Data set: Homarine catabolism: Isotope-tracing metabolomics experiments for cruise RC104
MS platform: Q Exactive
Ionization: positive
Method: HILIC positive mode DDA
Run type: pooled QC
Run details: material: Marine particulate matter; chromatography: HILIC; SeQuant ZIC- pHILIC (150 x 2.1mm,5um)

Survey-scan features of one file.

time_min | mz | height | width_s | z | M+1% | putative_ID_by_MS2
1.28 | 568.2957 | 3.4e5 | 22 | 1 | 28 |
1.40 | 432.2376 | 6.1e4 | 34 | - | - |
1.45 | 273.1844 | 1.1e5 | 15 | 1 | 14 | C18H25O2+
1.45 | 315.1950 | 1.1e5 | 21 | 1 | 21 |
1.45 | 275.2002 | 6.8e4 | 15 | 1 | 25 |
1.45 | 336.2527 | 6.0e4 | 15 | 1 | 20 |
1.48 | 380.2789 | 1.6e5 | 22 | 1 | 23 | C22H38NO4+
1.48 | 352.2476 | 1.5e5 | 21 | 1 | 24 | C20H34NO4+
1.48 | 514.2853 | 1.4e5 | 31 | - | - | C22H44NO12+
1.48 | 263.1638 | 1.3e5 | 19 | 1 | 18 | C16H23O3+
1.48 | 289.1793 | 9.7e4 | 25 | 1 | 20 |
1.48 | 378.2632 | 9.3e4 | 18 | 1 | 24 |
1.48 | 299.2000 | 8.4e4 | 29 | - | - | C20H27O2+
1.48 | 354.2632 | 7.9e4 | 22 | 1 | 23 |
1.48 | 317.2105 | 7.4e4 | 34 | 1 | 25 |
1.48 | 291.1949 | 6.4e4 | 25 | 1 | 18 |
1.48 | 324.2163 | 6.1e4 | 23 | - | - |
1.50 | 392.1908 | 1.7e5 | 31 | 1 | 19 | C17H30NO9+
1.50 | 450.2327 | 1.1e5 | 31 | 1 | 21 |
1.50 | 247.1688 | 7.4e4 | 18 | 1 | 15 |
1.50 | 384.2949 | 6.5e4 | 29 | 1 | 22 |
1.53 | 408.2222 | 7.1e4 | 31 | 1 | 20 |
1.53 | 364.1959 | 7.0e4 | 26 | 1 | 17 |
1.55 | 320.1698 | 1.0e6 | 26 | 1 | 14 | C14H26NO7+
1.55 | 468.2433 | 6.5e5 | 17 | 1 | 21 | C20H38NO11+
1.55 | 496.2745 | 3.1e5 | 16 | 1 | 23 | C22H42NO11+
1.55 | 326.2320 | 1.1e5 | 20 | 1 | 24 |
1.55 | 396.2738 | 9.2e4 | 22 | - | - |
1.55 | 324.2375 | 5.9e4 | 23 | - | - |
1.58 | 326.2531 | 7.1e4 | 26 | - | - |
1.58 | 368.2424 | 6.7e4 | 28 | 1 | 23 |
1.58 | 473.1987 | 6.2e4 | 13 | - | - |
1.60 | 309.2266 | 8.1e4 | 26 | - | - | C15H33O6+
1.63 | 266.1594 | 1.0e6 | 19 | 1 | 11 | C11H24NO6+
1.63 | 249.1329 | 4.7e5 | 17 | 1 | 13 | C11H21O6+
1.63 | 99.0444 | 4.5e5 | 22 | 1 | 4 | C5H7O2+
1.63 | 294.1906 | 7.4e4 | 22 | 1 | 18 |
1.63 | 298.2008 | 5.6e4 | 22 | - | - |
1.65 | 217.1067 | 1.1e6 | 22 | 1 | 9 | C10H17O5+
1.65 | 234.1332 | 4.6e5 | 22 | 1 | 10 |
1.65 | 173.0806 | 2.6e5 | 23 | 1 | 10 |
1.65 | 323.1694 | 2.4e5 | 20 | 1 | 13 | C14H27O8+
1.65 | 350.2167 | 2.1e5 | 19 | - | - |
1.65 | 340.1960 | 1.8e5 | 17 | 1 | 15 |
1.65 | 262.1645 | 1.8e5 | 23 | 1 | 13 |
1.65 | 322.1854 | 1.5e5 | 22 | 1 | 12 |
1.65 | 287.1484 | 1.2e5 | 22 | 1 | 15 | C14H23O6+
1.65 | 251.1849 | 9.0e4 | 22 | 1 | 18 |
1.65 | 155.0700 | 6.9e4 | 22 | - | - |
1.67 | 338.1803 | 1.4e6 | 14 | 1 | 15 |
1.67 | 368.2273 | 1.2e5 | 19 | 1 | 18 |
1.67 | 398.2894 | 1.0e5 | 23 | - | - |
1.67 | 324.2011 | 6.9e4 | 25 | - | - |
1.67 | 370.2066 | 6.4e4 | 22 | 1 | 18 |
1.67 | 308.1698 | 6.2e4 | 13 | - | - |
1.70 | 370.2582 | 1.3e5 | 28 | 1 | 22 | C20H36NO5+
1.70 | 460.2754 | 5.7e4 | 22 | 1 | 21 |
1.72 | 270.1906 | 1.0e5 | 19 | 1 | 12 | C11H24O6 [M+NH4]+
1.72 | 314.2167 | 6.4e4 | 22 | - | - |
1.72 | 229.1067 | 6.0e4 | 23 | - | - |
1.77 | 99.0920 | 1.3e5 | 23 | - | - |
1.77 | 209.1381 | 9.3e4 | 22 | - | - |
1.77 | 226.1645 | 5.7e4 | 18 | - | - |
1.79 | 245.1856 | 9.6e4 | 22 | - | - | C12H25N2O3+
1.79 | 328.1960 | 6.9e4 | 19 | - | - |
1.79 | 210.1697 | 5.4e4 | 19 | - | - |
1.82 | 156.1381 | 1.3e5 | 26 | 1 | 12 |
1.82 | 193.1432 | 7.1e4 | 19 | - | - |
1.84 | 226.1798 | 2.5e5 | 16 | 1 | 12 |
1.84 | 198.1850 | 1.2e5 | 32 | - | - | C12H24NO+
1.84 | 388.2534 | 6.0e4 | 21 | - | - |
1.87 | 284.1699 | 3.9e5 | 16 | 1 | 10 | C11H26NO7+
1.87 | 244.1904 | 3.1e5 | 16 | 1 | 14 | C13H26NO3+
1.87 | 267.1434 | 1.7e5 | 16 | 1 | 11 |
1.87 | 289.2480 | 1.5e5 | 15 | 1 | 15 |
1.87 | 342.2269 | 6.2e4 | 28 | - | - |
1.87 | 328.2589 | 5.9e4 | 22 | - | - |
1.89 | 344.2273 | 2.1e5 | 19 | 1 | 15 | C14H30O8 [M+NH4]+
1.89 | 117.0547 | 6.1e4 | 22 | - | - |
1.91 | 215.1751 | 1.7e5 | 20 | 1 | 12 |
1.94 | 283.1746 | 9.0e4 | 18 | - | - |
1.96 | 300.2011 | 3.1e5 | 18 | 1 | 12 | C12H26O7 [M+NH4]+
1.99 | 172.1329 | 1.3e5 | 33 | 1 | 9 |
2.01 | 231.1700 | 1.1e5 | 20 | 1 | 13 |
2.01 | 230.1747 | 5.9e4 | 15 | - | - |
2.01 | 167.1064 | 5.7e4 | 25 | - | - | C10H15O2+
2.04 | 239.1485 | 4.7e5 | 17 | 1 | 9 |
2.04 | 256.1750 | 3.4e5 | 17 | 1 | 10 | C10H22O6 [M+NH4]+
2.04 | 216.1591 | 1.0e5 | 26 | 1 | 15 |
2.06 | 100.0760 | 5.8e5 | 29 | - | - |
2.06 | 218.2111 | 6.3e4 | 28 | - | - |
2.06 | 212.1641 | 6.1e4 | 16 | - | - |
2.11 | 117.1023 | 2.6e5 | 21 | 1 | 6 |
2.11 | 453.3428 | 1.4e5 | 24 | 1 | 30 | C24H45N4O4+
2.16 | 195.1224 | 1.2e7 | 16 | 1 | 9 |
2.16 | 212.1489 | 3.3e6 | 16 | 1 | 8 |
2.16 | 114.0914 | 2.9e6 | 22 | - | - | C6H12NO+
2.16 | 133.0858 | 3.2e5 | 16 | 1 | 7 |
2.16 | 89.0601 | 1.3e5 | 20 | - | - |
2.18 | 240.1801 | 3.8e5 | 17 | 1 | 11 |
2.18 | 177.1119 | 2.1e5 | 16 | 1 | 8 |
2.18 | 130.0862 | 1.9e5 | 23 | 1 | 8 |
2.18 | 356.1908 | 1.1e5 | 11 | 1 | 13 | C14H30NO9+
2.18 | 352.1959 | 9.8e4 | 13 | - | - |
2.18 | 91.0546 | 8.1e4 | 51 | - | - |
2.18 | 566.4268 | 7.3e4 | 30 | 1 | 40 |
2.20 | 340.2589 | 2.8e5 | 19 | 1 | 21 |
2.25 | 300.1647 | 9.1e4 | 14 | 1 | 14 | C11H26NO8+
2.27 | 344.2425 | 8.1e4 | 11 | 1 | 21 |
2.30 | 115.0948 | 1.9e5 | 20 | - | - |
2.30 | 292.1749 | 1.3e5 | 9 | 1 | 13 |
2.30 | 316.2113 | 7.8e4 | 12 | 1 | 15 |
2.30 | 198.1486 | 7.7e4 | 9 | - | - | C11H20NO2+
2.30 | 138.0911 | 7.4e4 | 23 | - | - |
2.32 | 151.0864 | 7.9e4 | 23 | - | - |
2.32 | 229.1067 | 5.9e4 | 10 | - | - |
2.35 | 97.0763 | 4.4e5 | 23 | 1 | 5 | C5H9N2+
2.35 | 370.1702 | 1.7e5 | 8 | 1 | 15 | C14H28NO10+
2.37 | 227.1750 | 1.7e6 | 12 | 1 | 12 | C12H23N2O2+
2.37 | 202.1799 | 1.5e6 | 15 | 1 | 11 | 4-Hydroxy-1-(2-hydroxyethyl)-2,2,6,6-tetramethylpiperidine, C11H23NO2 [M+H]+
2.37 | 312.1647 | 1.8e5 | 6 | - | - |
2.37 | 110.0602 | 8.9e4 | 23 | - | - |
2.37 | 295.1647 | 8.0e4 | 9 | - | - |
2.37 | 324.2276 | 6.2e4 | 12 | - | - |
2.37 | 426.1963 | 6.0e4 | 7 | - | - |
2.37 | 137.0708 | 5.9e4 | 20 | - | - |
2.37 | 98.0967 | 5.8e4 | 45 | - | - |
2.37 | 272.2327 | 5.8e4 | 12 | - | - |
2.38 | 217.1066 | 1.0e7 | 6 | 1 | 10 |
2.38 | 280.1749 | 9.0e6 | 6 | 1 | 13 | C12H26NO6+
2.38 | 252.1436 | 7.0e6 | 6 | 1 | 11 | C10H22NO6+
2.38 | 235.1171 | 3.8e6 | 6 | 1 | 11 | C10H19O6+
2.38 | 173.0806 | 3.7e6 | 6 | 1 | 9 |
2.38 | 151.0963 | 1.4e6 | 6 | 1 | 6 |
2.38 | 168.1228 | 1.2e6 | 6 | 1 | 8 |
2.38 | 155.0700 | 7.6e5 | 5 | 1 | 7 |
2.38 | 203.1387 | 4.7e5 | 6 | 1 | 12 |
2.38 | 239.1386 | 3.8e5 | 10 | 1 | 11 | C12H19N2O3+
2.38 | 298.1490 | 2.4e5 | 5 | - | - |
2.38 | 485.3326 | 1.7e5 | 6 | 1 | 27 |
2.38 | 358.2064 | 1.3e5 | 5 | - | - |
2.38 | 196.1541 | 1.1e5 | 6 | - | - |
2.38 | 308.2061 | 1.1e5 | 5 | - | - |
2.38 | 229.1543 | 1.1e5 | 9 | - | - |
2.38 | 129.1022 | 9.5e4 | 17 | - | - |
2.38 | 410.2012 | 9.4e4 | 5 | - | - |
2.38 | 244.1540 | 9.0e4 | 8 | - | - |
2.38 | 344.2536 | 7.6e4 | 7 | - | - |
2.38 | 204.1227 | 7.2e4 | 6 | - | - |
2.38 | 232.1540 | 7.0e4 | 8 | - | - |
2.38 | 101.0600 | 6.9e4 | 5 | - | - |
2.38 | 246.1331 | 6.9e4 | 6 | - | - |
2.38 | 287.2323 | 6.6e4 | 5 | - | - |
2.38 | 184.1330 | 6.5e4 | 6 | - | - |
2.38 | 245.1379 | 6.3e4 | 5 | - | - |
2.38 | 201.0755 | 6.0e4 | 6 | - | - |
2.38 | 438.2326 | 5.9e4 | 8 | - | - |
2.38 | 95.0859 | 5.5e4 | 52 | - | - |
2.40 | 284.1697 | 3.0e6 | 5 | 1 | 11 | C11H26NO7+
2.40 | 257.0990 | 1.0e6 | 6 | 1 | 9 |
2.40 | 267.1433 | 1.0e6 | 5 | 1 | 12 | C11H23O7+
2.40 | 111.0442 | 4.7e5 | 6 | - | - |
2.40 | 249.1328 | 3.5e5 | 5 | - | - | C11H21O6+
2.40 | 372.2486 | 2.8e5 | 5 | 1 | 20 | C18H34N3O5+
2.40 | 99.0443 | 2.4e5 | 5 | - | - |
2.40 | 174.1122 | 2.3e5 | 5 | - | - |
2.40 | 312.2010 | 1.9e5 | 5 | - | - |
2.40 | 211.1438 | 1.7e5 | 6 | - | - |
2.40 | 231.1699 | 1.7e5 | 6 | 1 | 10 |
2.40 | 199.0962 | 1.3e5 | 6 | - | - |
2.40 | 314.1802 | 1.2e5 | 5 | - | - |
2.40 | 233.1492 | 9.7e4 | 5 | - | - |
2.40 | 371.2646 | 8.8e4 | 6 | - | - |
2.40 | 273.0730 | 7.8e4 | 5 | - | - |
2.40 | 342.1752 | 7.2e4 | 6 | - | - |
2.40 | 218.1020 | 6.4e4 | 8 | - | - |
2.40 | 264.1073 | 6.1e4 | 8 | - | - |
2.42 | 408.2220 | 1.8e5 | 7 | - | - |
2.42 | 380.1908 | 1.4e5 | 7 | - | - |
2.42 | 132.1018 | 1.3e5 | 23 | - | - | C6H14NO2+
2.42 | 206.1384 | 8.8e4 | 12 | - | - | Dexpanthenol, C9H19NO4 [M+H]+
2.42 | 292.1384 | 8.5e4 | 12 | - | - |
2.45 | 139.0177 | 1.9e5 | 30 | - | - |
2.45 | 170.1173 | 1.5e5 | 10 | - | - |
2.45 | 166.0642 | 6.3e4 | 33 | - | - |
2.45 | 142.1225 | 5.5e4 | 12 | - | - | C8H16NO+
2.47 | 188.1279 | 1.3e5 | 15 | - | - |
2.47 | 233.1856 | 8.5e4 | 10 | - | - |
2.54 | 257.1127 | 1.3e5 | 24 | 1 | 14 | C11H17N2O5+
2.57 | 128.9535 | 1.1e5 | 141 | - | - |
2.71 | 260.1125 | 1.4e5 | 29 | 1 | 10 | C11H18NO6+
2.74 | 96.0447 | 4.6e5 | 29 | 1 | 5 |
2.91 | 123.0553 | 1.4e5 | 31 | - | - |
3.03 | 97.0400 | 1.2e5 | 32 | - | - |
3.57 | 121.0397 | 5.1e5 | 34 | - | - |
3.57 | 163.1327 | 1.3e5 | 69 | - | - |
3.60 | 139.0500 | 4.8e5 | 32 | 1 | 6 | C6H7N2O2+
3.84 | 252.1087 | 3.5e5 | 34 | 1 | 12 | Deoxyadenosine, C10H13N5O3 [M+H]+
3.87 | 124.0393 | 1.0e6 | 23 | 1 | 8 |
3.87 | 136.0616 | 1.1e5 | 36 | 1 | 8 |
3.89 | 116.0707 | 1.0e5 | 28 | 1 | 6 |
3.91 | 150.1123 | 6.9e5 | 44 | - | - |
3.91 | 145.0970 | 6.2e4 | 25 | - | - |
4.08 | 118.1227 | 8.1e4 | 31 | - | - |
4.25 | 154.0531 | 6.0e4 | 32 | - | - |
4.38 | 163.1327 | 1.3e5 | 34 | - | - |
4.52 | 144.1381 | 5.4e4 | 25 | - | - |
4.62 | 192.0765 | 6.8e4 | 28 | 1 | 10 |
4.65 | 209.1031 | 2.2e5 | 26 | 1 | 10 | C9H13N4O2+
4.67 | 254.1608 | 1.8e5 | 28 | 1 | 10 |
4.67 | 115.0867 | 9.0e4 | 28 | 1 | 8 |
4.82 | 132.1018 | 9.1e4 | 29 | 1 | 7 | C6H14NO2+
4.94 | 163.1327 | 1.3e5 | 10 | - | - |
4.94 | 107.9670 | 1.1e5 | 74 | - | - |
4.97 | 268.1036 | 8.4e5 | 34 | 1 | 13 |
5.01 | 137.0586 | 3.4e5 | 9 | - | - |
5.01 | 141.1133 | 1.1e5 | 29 | - | - | Methenamine, C6H12N4 [M+H]+
5.04 | 259.1649 | 5.9e4 | 51 | - | - |
5.16 | 136.0616 | 7.3e6 | 29 | 1 | 8 | C5H6N5+
5.16 | 137.0586 | 4.7e5 | 22 | - | - |
5.18 | 139.0653 | 7.2e4 | 28 | - | - |
5.21 | 139.0590 | 8.2e4 | 22 | - | - |
5.26 | 182.0810 | 2.0e5 | 31 | 1 | 10 | C9H12NO3+
5.28 | 163.1326 | 1.3e5 | 12 | - | - |
5.38 | 163.1327 | 1.3e5 | 12 | - | - |
5.55 | 114.0663 | 1.7e5 | 23 | 1 | 5 |
5.71 | 199.1108 | 5.6e4 | 8 | - | - |
5.76 | 100.0760 | 9.7e4 | 8 | 1 | 7 |
5.81 | 163.1327 | 1.5e5 | 23 | - | - |
5.83 | 143.0653 | 2.9e5 | 14 | - | - |
5.85 | 154.0530 | 3.0e5 | 22 | 1 | 6 |
5.89 | 199.1109 | 9.7e4 | 16 | 1 | 9 |
5.95 | 100.0760 | 1.2e5 | 26 | - | - |
6.04 | 137.6360 | 7.2e4 | 18 | - | - |
6.04 | 138.4752 | 6.5e4 | 9 | - | - |
6.04 | 145.6195 | 5.8e4 | 20 | - | - |
6.06 | 84.0579 | 6.1e4 | 9 | - | - |
6.06 | 190.1015 | 6.0e4 | 35 | - | - |
6.08 | 174.0217 | 2.6e5 | 22 | 1 | 7 |
6.08 | 143.0716 | 2.5e5 | 27 | - | - |
6.08 | 339.2637 | 1.8e5 | 404 | - | - |
6.10 | 196.1079 | 3.3e5 | 23 | 1 | 12 |
6.10 | 139.0519 | 3.0e5 | 27 | - | - |
6.10 | 64.0164 | 1.4e5 | 55 | - | - |
6.10 | 125.0742 | 9.7e4 | 20 | - | - |
6.12 | 138.0547 | 5.1e7 | 26 | 1 | 8 |
6.12 | 144.0686 | 2.6e6 | 26 | - | - |
6.12 | 166.0861 | 6.5e5 | 40 | - | - | C9H12NO2+
6.12 | 94.0655 | 4.2e5 | 27 | 1 | 9 |
6.12 | 142.0619 | 3.0e5 | 24 | - | - |
6.12 | 119.0604 | 1.1e5 | 22 | - | - |
6.12 | 96.0447 | 6.0e4 | 23 | - | - |
6.14 | 146.0752 | 4.2e7 | 26 | 1 | 0 |
6.14 | 145.0720 | 1.1e7 | 26 | - | - |
6.14 | 145.0781 | 6.3e6 | 26 | - | - |
6.14 | 143.0653 | 9.0e5 | 26 | - | - |
6.17 | 144.0749 | 1.7e6 | 26 | - | - |
6.17 | 101.0826 | 3.1e5 | 27 | - | - |
6.17 | 204.1284 | 3.1e5 | 22 | - | - |
6.17 | 203.1250 | 8.6e4 | 22 | - | - |
6.17 | 141.0585 | 7.7e4 | 23 | - | - |
6.17 | 100.0792 | 7.1e4 | 23 | - | - |
6.17 | 142.0682 | 6.2e4 | 18 | - | - |
6.21 | 120.0809 | 3.6e5 | 40 | 1 | 11 |
6.21 | 163.1326 | 1.6e5 | 33 | - | - |
6.21 | 167.0894 | 7.5e4 | 38 | - | - |
6.23 | 383.3990 | 6.4e4 | 329 | - | - |
6.23 | 138.4755 | 5.7e4 | 13 | - | - |
6.32 | 90.0918 | 3.6e5 | 22 | - | - |
6.32 | 140.0613 | 6.1e4 | 12 | - | - |
6.32 | 158.1173 | 5.4e4 | 27 | - | - |
6.34 | 121.0721 | 9.4e4 | 13 | - | - |
6.34 | 174.1363 | 7.5e4 | 36 | - | - |
6.34 | 70.0658 | 7.5e4 | 36 | - | - |
6.36 | 61.0403 | 6.7e5 | 16 | - | - |
6.59 | 163.1327 | 1.3e5 | 37 | - | - |
6.81 | 136.0617 | 2.6e5 | 5 | - | - |
6.81 | 118.1228 | 2.4e5 | 22 | 1 | 8 |
6.81 | 225.2071 | 5.4e4 | 98 | - | - | C12H25N4+
6.85 | 188.0916 | 1.4e5 | 21 | 1 | 10 | C8H14NO4+
6.90 | 155.0813 | 2.1e5 | 21 | 1 | 6 | C7H11N2O2+
6.90 | 138.0427 | 1.2e5 | 11 | - | - |
6.92 | 138.0490 | 2.3e5 | 10 | - | - |
6.99 | 137.0456 | 3.2e6 | 24 | - | - |
6.99 | 182.1035 | 4.2e5 | 24 | 1 | 10 |
6.99 | 138.0427 | 1.4e5 | 15 | - | - |
7.02 | 159.0276 | 1.8e5 | 24 | 1 | 8 |
7.06 | 128.9535 | 1.3e5 | 76 | - | - |
7.06 | 139.0725 | 5.6e4 | 19 | - | - |
7.09 | 99.0556 | 2.5e5 | 21 | 1 | 5 |
7.16 | 228.0976 | 8.0e4 | 21 | - | - |
7.18 | 194.0844 | 1.6e5 | 80 | - | - |
7.20 | 144.1017 | 1.3e6 | 21 | 1 | 8 |
7.20 | 212.1391 | 2.4e5 | 22 | 1 | 10 |
7.25 | 168.1494 | 6.5e4 | 25 | - | - |
7.27 | 130.1590 | 2.0e5 | 37 | 1 | 9 |
7.29 | 132.1018 | 1.4e6 | 24 | 1 | 7 | C6H14NO2+
7.32 | 128.0696 | 6.9e4 | 18 | - | - |
7.32 | 124.0413 | 6.2e4 | 14 | - | - |
7.34 | 127.0726 | 3.7e6 | 21 | 1 | 3 |
7.34 | 184.0637 | 1.7e5 | 19 | 1 | 6 | C5H14NO4S+
7.37 | 76.0763 | 3.7e6 | 18 | 1 | 3 |
7.38 | 285.1440 | 4.3e6 | 23 | 1 | 14 | C13H21N2O5+
7.38 | 163.1327 | 1.2e5 | 19 | - | - |
7.50 | 157.0970 | 9.0e5 | 20 | 1 | 7 |
7.50 | 112.0507 | 6.0e5 | 38 | 1 | 5 |
7.55 | 118.0653 | 3.4e5 | 8 | - | - |
7.55 | 160.0967 | 9.9e4 | 20 | - | - |
7.55 | 162.1123 | 6.6e4 | 18 | - | - |
7.59 | 106.0865 | 1.6e5 | 23 | - | - |
7.61 | 152.0704 | 2.9e5 | 18 | 1 | 9 |
7.63 | 170.9696 | 1.0e5 | 18 | - | - |
7.65 | 119.0833 | 2.3e5 | 9 | - | - |
7.68 | 89.1078 | 9.7e4 | 117 | - | - |
7.70 | 118.0653 | 3.1e5 | 5 | - | - |
7.70 | 179.0046 | 6.5e4 | 19 | - | - |
7.74 | 86.0969 | 1.4e5 | 38 | - | - |
7.78 | 138.0548 | 6.7e5 | 5 | - | - |
7.78 | 146.0753 | 6.1e5 | 5 | - | - |
7.80 | 150.0582 | 2.1e5 | 21 | - | - | Methionine, C5H11NO2S [M+H]+
7.82 | 213.0982 | 1.5e5 | 252 | - | - |
7.82 | 118.0191 | 7.7e4 | 8 | - | - |
7.84 | 118.0944 | 5.4e5 | 19 | 1 | 6 |
7.84 | 117.7549 | 2.3e5 | 6 | - | - |
7.84 | 174.1123 | 1.1e5 | 25 | - | - |
7.84 | 118.1540 | 9.5e4 | 9 | - | - |
7.84 | 141.0309 | 5.7e4 | 24 | - | - |
7.87 | 118.4190 | 2.2e5 | 8 | - | - |
7.89 | 118.0862 | 1.5e8 | 19 | 1 | 6 |
7.89 | 176.1392 | 4.5e5 | 16 | 1 | 9 | C7H18N3O2+
7.89 | 204.1229 | 4.1e5 | 18 | 1 | 11 | C9H18NO4+
7.89 | 64.0164 | 1.6e5 | 39 | - | - |
7.89 | 152.0565 | 1.0e5 | 9 | - | - |
7.89 | 140.0681 | 9.5e4 | 7 | - | - |
7.89 | 117.7559 | 9.1e4 | 13 | - | - |
7.91 | 119.0833 | 8.6e5 | 19 | 1 | 6 |
7.91 | 141.0657 | 5.8e5 | 18 | 1 | 7 |
7.91 | 62.0607 | 2.7e5 | 124 | - | - |
7.91 | 235.1649 | 6.4e4 | 11 | - | - |
7.93 | 118.0624 | 1.5e5 | 16 | - | - |
7.93 | 60.0644 | 8.8e4 | 35 | - | - |
7.93 | 118.0181 | 6.9e4 | 19 | - | - |
7.93 | 183.0763 | 5.4e4 | 22 | - | - | C8H11N2O3+
7.94 | 124.0411 | 1.4e5 | 43 | - | - |
7.94 | 118.4182 | 1.2e5 | 20 | - | - |
7.94 | 118.1109 | 7.8e4 | 6 | - | - |
7.96 | 242.1496 | 1.2e5 | 15 | 1 | 14 |
7.96 | 178.1297 | 9.9e4 | 18 | - | - |
7.96 | 94.5458 | 5.6e4 | 31 | - | - |
7.98 | 133.0719 | 3.5e5 | 17 | - | - |
7.98 | 155.0538 | 3.0e5 | 17 | - | - |
7.98 | 61.0403 | 1.1e5 | 20 | - | - |
8.01 | 118.4189 | 1.3e5 | 7 | - | - |
8.01 | 118.1099 | 1.1e5 | 9 | - | - |
8.03 | 152.0565 | 2.1e5 | 17 | - | - |
8.03 | 268.1036 | 9.6e4 | 20 | - | - |
8.05 | 160.0967 | 1.4e5 | 7 | - | - |
8.05 | 166.0460 | 1.4e5 | 48 | - | - |
8.10 | 198.0759 | 1.3e6 | 18 | 1 | 9 | C9H12NO4+
8.12 | 269.0877 | 7.6e4 | 21 | - | - |
8.15 | 146.0753 | 1.1e6 | 6 | - | - |
8.15 | 145.0720 | 2.8e5 | 7 | - | - |
8.15 | 137.0457 | 2.6e5 | 18 | 1 | 8 |
8.15 | 194.0844 | 2.0e5 | 104 | - | - |
8.15 | 76.0763 | 1.5e5 | 6 | - | - |
8.15 | 136.0617 | 9.5e4 | 6 | - | - |
8.15 | 144.1018 | 5.8e4 | 6 | - | - |
8.22 | 122.0064 | 7.2e4 | 36 | 1 | 17 |
8.26 | 160.0966 | 3.6e5 | 19 | 1 | 7 |
8.26 | 218.1384 | 9.4e4 | 19 | - | - | C10H20NO4+
8.31 | 190.1072 | 2.0e5 | 142 | 1 | 10 | C8H16NO4+
8.40 | 139.0500 | 2.9e5 | 6 | 1 | 7 |
8.42 | 138.0548 | 1.3e7 | 18 | 1 | 8 |
8.42 | 118.0654 | 4.4e5 | 39 | - | - |
8.42 | 181.1213 | 7.6e4 | 26 | - | - |
8.42 | 180.1242 | 5.6e4 | 23 | - | - |
8.47 | 146.0753 | 3.9e5 | 6 | - | - |
8.49 | 347.1443 | 8.6e5 | 20 | 1 | 15 | C14H23N2O8+
8.49 | 176.1279 | 5.5e4 | 19 | - | - |
8.52 | 301.1389 | 2.6e5 | 22 | 1 | 16 | C13H21N2O6+
8.52 | 166.0460 | 2.0e5 | 28 | - | - |
8.52 | 175.1075 | 1.5e5 | 29 | 1 | 12 | C7H15N2O3+
8.54 | 174.1123 | 9.5e4 | 28 | - | - |
8.56 | 178.1071 | 2.1e6 | 24 | 1 | 7 | C7H16NO4+
8.58 | 128.0706 | 6.1e4 | 27 | - | - |
8.63 | 148.0966 | 1.1e6 | 33 | 1 | 6 | C6H14NO3+
8.63 | 112.0507 | 1.7e5 | 19 | - | - |
8.65 | 143.0813 | 9.6e6 | 16 | 1 | 6 |
8.65 | 97.0764 | 5.0e5 | 19 | 1 | 6 |
8.65 | 244.0924 | 1.0e5 | 18 | - | - |
8.65 | 144.0783 | 7.1e4 | 17 | 1 | 9 |
8.72 | 180.0442 | 9.9e4 | 74 | 1 | 9 |
8.76 | 162.1123 | 1.6e6 | 20 | 1 | 7 | C7H16NO3+
8.76 | 104.0709 | 1.5e6 | 176 | 1 | 4 |
8.76 | 146.0753 | 2.1e5 | 5 | - | - |
8.76 | 119.0897 | 1.0e5 | 5 | - | - |
8.76 | 221.0839 | 5.5e4 | 19 | - | - |
8.87 | 152.0565 | 2.6e6 | 17 | 1 | 6 | C5H6N5O+
8.87 | 168.0687 | 1.7e5 | 18 | 1 | 6 |
8.87 | 144.1017 | 1.4e5 | 18 | 1 | 8 |
